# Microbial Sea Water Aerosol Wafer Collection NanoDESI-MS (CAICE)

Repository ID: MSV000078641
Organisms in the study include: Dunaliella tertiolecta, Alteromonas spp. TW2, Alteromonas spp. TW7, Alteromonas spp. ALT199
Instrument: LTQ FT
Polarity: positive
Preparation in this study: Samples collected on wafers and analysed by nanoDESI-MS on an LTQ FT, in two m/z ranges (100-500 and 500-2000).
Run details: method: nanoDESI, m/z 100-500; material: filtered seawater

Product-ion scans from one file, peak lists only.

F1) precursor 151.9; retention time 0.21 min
60.9 (7%); 63.9 (8%); 88.9 (100%); 110.9 (29%); 116.9 (5%); 125.8 (12%); 133.0 (7%); 135.0 (13%); 137.9 (71%); 146.8 (84%)

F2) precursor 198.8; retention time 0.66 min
111.0 (16%); 130.9 (8%); 139.0 (8%); 154.0 (19%); 155.0 (8%); 162.7 (100%); 163.7 (15%); 166.0 (8%); 167.0 (62%); 180.1 (2%); 181.0 (20%)

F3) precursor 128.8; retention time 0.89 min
88.9 (10%); 107.9 (8%); 112.0 (3%); 114.5 (53%); 116.3 (7%); 116.8 (84%); 117.4 (3%); 123.2 (100%); 125.8 (63%)

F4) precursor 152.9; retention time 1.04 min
60.9 (6%); 88.8 (96%); 89.9 (3%); 111.0 (4%); 116.9 (6%); 125.9 (11%); 134.9 (12%); 137.9 (55%); 138.5 (5%); 140.3 (4%); 146.7 (100%); 147.4 (5%)

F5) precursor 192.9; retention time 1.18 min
133.0 (4%); 135.0 (7%); 147.9 (23%); 156.8 (100%); 157.7 (6%); 175.0 (4%); 180.5 (11%)

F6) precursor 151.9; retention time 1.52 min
60.9 (6%); 64.0 (3%); 88.8 (100%); 111.0 (21%); 116.9 (6%); 125.9 (13%); 133.1 (7%); 134.9 (13%); 137.9 (69%); 140.3 (3%); 146.7 (86%)

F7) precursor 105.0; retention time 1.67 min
60.0 (3%); 63.9 (19%); 90.9 (62%); 99.7 (100%)

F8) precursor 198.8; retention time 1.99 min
111.0 (10%); 125.0 (2%); 130.9 (7%); 139.0 (7%); 154.0 (13%); 155.0 (2%); 162.7 (100%); 163.8 (11%); 166.0 (12%); 167.0 (66%); 181.1 (27%); 187.2 (4%)

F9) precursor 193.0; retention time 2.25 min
133.0 (4%); 135.0 (8%); 147.9 (24%); 148.5 (4%); 156.7 (100%); 157.4 (11%); 157.9 (2%); 180.4 (10%)

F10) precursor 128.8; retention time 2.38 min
88.8 (7%); 89.6 (17%); 108.0 (3%); 108.8 (25%); 109.8 (6%); 110.8 (2%); 114.7 (42%); 115.4 (85%); 117.3 (100%); 123.8 (52%); 126.3 (83%); 129.0 (11%)

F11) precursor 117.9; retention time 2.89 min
57.9 (3%); 72.0 (7%); 97.0 (4%); 99.9 (74%); 101.0 (2%); 105.8 (100%); 106.4 (20%); 106.9 (3%)

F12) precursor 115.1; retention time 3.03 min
69.0 (4%); 69.9 (100%); 78.9 (17%); 83.0 (4%); 86.9 (9%); 95.9 (55%); 96.9 (61%)

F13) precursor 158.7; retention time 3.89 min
64.9 (4%); 90.9 (28%); 102.0 (18%); 113.9 (6%); 122.9 (4%); 127.0 (8%); 137.5 (13%); 138.0 (7%); 141.0 (25%); 146.3 (100%); 146.9 (7%)

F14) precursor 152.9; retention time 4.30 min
61.0 (4%); 69.0 (5%); 88.9 (100%); 111.0 (10%); 121.0 (4%); 125.9 (11%); 135.0 (32%); 138.0 (53%); 146.7 (98%)

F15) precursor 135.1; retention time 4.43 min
81.0 (5%); 85.9 (100%); 87.0 (3%); 89.0 (6%); 106.0 (9%); 114.3 (3%); 116.0 (17%); 117.0 (51%); 122.8 (24%); 123.4 (8%)

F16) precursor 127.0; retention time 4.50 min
80.9 (19%); 85.0 (11%); 94.9 (17%); 107.9 (10%); 108.9 (100%); 114.3 (30%); 114.9 (6%); 115.4 (12%)

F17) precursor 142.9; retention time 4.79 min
59.9 (5%); 82.9 (3%); 97.0 (8%); 110.9 (100%); 122.4 (6%); 124.0 (11%); 125.0 (34%); 130.4 (92%); 131.2 (23%)

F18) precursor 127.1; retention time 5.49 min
80.9 (27%); 83.0 (2%); 84.9 (11%); 95.0 (16%); 108.0 (9%); 109.0 (100%); 115.1 (19%); 115.9 (13%)

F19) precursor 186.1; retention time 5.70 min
98.9 (7%); 104.9 (10%); 152.9 (26%); 167.0 (17%); 168.9 (100%)

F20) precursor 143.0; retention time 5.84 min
60.0 (4%); 82.9 (2%); 88.0 (3%); 97.0 (11%); 98.0 (3%); 110.8 (100%); 122.5 (6%); 124.0 (8%); 125.0 (36%); 130.4 (68%); 131.2 (26%); 131.9 (4%)

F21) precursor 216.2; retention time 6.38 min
68.9 (100%); 111.0 (10%); 171.0 (4%); 179.8 (17%); 180.5 (47%); 183.0 (38%); 199.0 (56%)

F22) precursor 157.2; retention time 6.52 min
74.0 (4%); 97.0 (2%); 102.0 (4%); 110.0 (100%); 111.0 (7%); 111.9 (42%); 124.9 (75%); 138.0 (2%); 139.0 (11%); 140.0 (4%); 145.3 (2%)

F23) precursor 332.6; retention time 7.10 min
240.3 (100%); 273.2 (31%); 275.2 (34%); 287.1 (13%); 288.2 (4%); 315.1 (67%)

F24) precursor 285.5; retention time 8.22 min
111.0 (31%); 124.9 (5%); 134.9 (100%); 165.0 (43%); 181.0 (27%); 197.0 (28%); 203.0 (19%); 225.0 (31%); 240.3 (38%); 241.0 (19%); 267.1 (34%); 268.3 (69%)

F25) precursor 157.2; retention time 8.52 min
102.0 (3%); 110.0 (100%); 111.0 (7%); 112.0 (17%); 124.0 (3%); 125.0 (64%); 139.0 (7%); 140.0 (2%)

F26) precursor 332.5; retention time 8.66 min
203.1 (2%); 240.3 (100%); 241.2 (13%); 273.2 (27%); 275.1 (17%); 287.1 (11%); 313.2 (7%); 315.1 (43%)

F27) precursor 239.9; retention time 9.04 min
110.9 (41%); 123.0 (32%); 124.9 (4%); 139.0 (8%); 153.0 (9%); 179.1 (33%); 181.1 (33%); 193.1 (28%); 195.0 (4%); 204.0 (8%); 207.1 (45%); 221.1 (100%); 222.2 (14%); 223.0 (9%); 227.3 (4%)

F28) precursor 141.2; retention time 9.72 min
74.0 (2%); 95.0 (6%); 96.0 (3%); 109.0 (2%); 120.5 (4%); 123.0 (14%); 124.0 (2%); 129.3 (100%); 129.9 (11%)

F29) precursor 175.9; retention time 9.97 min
59.9 (28%); 116.0 (29%); 130.0 (10%); 131.0 (23%); 139.8 (59%); 157.0 (100%); 158.0 (77%); 163.4 (5%)

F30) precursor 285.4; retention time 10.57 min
110.9 (26%); 134.9 (100%); 165.0 (49%); 181.0 (39%); 197.0 (30%); 203.0 (14%); 211.0 (12%); 217.1 (5%); 225.0 (33%); 227.0 (12%); 240.2 (37%); 241.0 (20%); 249.2 (11%); 253.0 (11%); 267.1 (47%); 268.3 (67%)

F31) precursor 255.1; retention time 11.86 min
123.0 (11%); 124.9 (57%); 137.0 (11%); 139.0 (44%); 173.0 (5%); 181.0 (45%); 182.9 (100%); 187.0 (75%); 195.0 (11%); 223.0 (50%); 237.1 (85%)

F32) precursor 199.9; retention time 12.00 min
111.0 (6%); 139.0 (10%); 167.0 (100%); 168.1 (3%); 181.0 (32%); 187.8 (21%)

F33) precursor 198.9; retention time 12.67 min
111.0 (47%); 139.0 (13%); 154.0 (7%); 155.0 (7%); 162.8 (55%); 166.0 (22%); 167.0 (100%); 180.1 (3%); 181.0 (34%)

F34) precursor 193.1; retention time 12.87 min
133.0 (9%); 135.0 (12%); 148.0 (26%); 148.5 (3%); 156.7 (100%); 157.7 (5%); 175.1 (8%)

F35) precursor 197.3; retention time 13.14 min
68.9 (3%); 123.0 (9%); 139.0 (4%); 152.0 (15%); 160.7 (100%); 161.4 (7%); 165.0 (15%); 179.0 (8%)

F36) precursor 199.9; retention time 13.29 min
111.0 (10%); 125.0 (2%); 139.0 (6%); 167.0 (100%); 168.0 (5%); 181.1 (26%); 187.7 (24%)

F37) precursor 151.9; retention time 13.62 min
61.0 (3%); 63.9 (18%); 88.9 (100%); 110.9 (72%); 117.0 (3%); 125.9 (7%); 133.0 (8%); 134.0 (4%); 135.0 (39%); 137.9 (61%); 146.6 (89%)

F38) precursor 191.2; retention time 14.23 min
119.0 (13%); 145.9 (5%); 154.6 (44%); 155.7 (31%); 159.0 (6%); 170.1 (6%); 173.1 (32%); 174.0 (17%); 178.5 (13%); 179.3 (100%); 179.9 (9%)

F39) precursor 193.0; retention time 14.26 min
133.0 (11%); 135.0 (18%); 148.0 (24%); 156.7 (100%); 157.6 (8%); 175.0 (12%); 180.4 (4%)
